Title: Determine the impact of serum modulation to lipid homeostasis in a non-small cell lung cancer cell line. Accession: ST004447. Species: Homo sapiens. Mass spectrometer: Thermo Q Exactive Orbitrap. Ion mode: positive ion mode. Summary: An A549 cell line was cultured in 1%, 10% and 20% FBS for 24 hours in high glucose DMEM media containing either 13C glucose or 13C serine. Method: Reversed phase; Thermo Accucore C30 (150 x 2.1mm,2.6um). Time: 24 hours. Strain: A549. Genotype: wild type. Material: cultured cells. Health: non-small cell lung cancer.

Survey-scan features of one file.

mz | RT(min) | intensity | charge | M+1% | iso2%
287.088 | 34.60 | 6.1e4 | - | - | -
410.855 | 34.60 | 6.1e4 | - | - | -
301.140 | 34.61 | 1.3e5 | - | - | -
256.104 | 34.61 | 1.2e5 | - | - | -
604.245 | 34.61 | 8.8e4 | - | - | -
353.048 | 34.62 | 6.8e4 | - | - | -
313.161 | 34.62 | 6.4e4 | - | - | -
245.078 | 34.63 | 6.3e4 | - | - | -
360.149 | 34.64 | 2.1e5 | - | - | -
277.061 | 34.65 | 1.2e5 | - | - | -
737.129 | 34.65 | 7.8e4 | - | - | -
218.919 | 34.66 | 6.6e4 | - | - | -
487.032 | 34.70 | 8.9e4 | - | - | -
555.018 | 34.73 | 7.4e4 | - | - | -
575.256 | 34.74 | 2.5e5 | - | - | -
387.234 | 34.74 | 8.4e4 | - | - | -
441.172 | 34.74 | 6.5e4 | - | - | -
351.057 | 34.75 | 1.4e5 | - | - | -
414.124 | 34.75 | 6.1e4 | - | - | -
376.297 | 34.75 | 6.1e4 | - | - | -
419.044 | 34.76 | 1.6e5 | - | - | -
329.193 | 34.76 | 8.3e4 | - | - | -
447.292 | 34.76 | 7.8e4 | - | - | -
501.086 | 34.77 | 1.0e5 | - | - | -
400.166 | 34.77 | 9.0e4 | - | - | -
331.208 | 34.78 | 8.2e4 | - | - | -
389.250 | 34.79 | 1.5e5 | - | - | -
242.925 | 34.79 | 1.2e5 | - | - | -
348.201 | 34.82 | 2.1e5 | - | - | -
294.938 | 34.82 | 1.2e5 | - | - | -
566.891 | 34.82 | 9.4e4 | - | - | -
352.897 | 34.83 | 1.0e5 | - | - | -
488.872 | 34.83 | 1.0e5 | - | - | -
362.926 | 34.84 | 2.1e5 | - | - | -
216.922 | 34.84 | 1.7e5 | - | - | -
596.327 | 34.84 | 1.4e5 | - | - | -
427.067 | 34.84 | 1.3e5 | - | - | -
498.901 | 34.85 | 1.7e5 | - | - | -
345.130 | 34.85 | 6.5e4 | - | - | -
692.833 | 34.85 | 6.3e4 | - | - | -
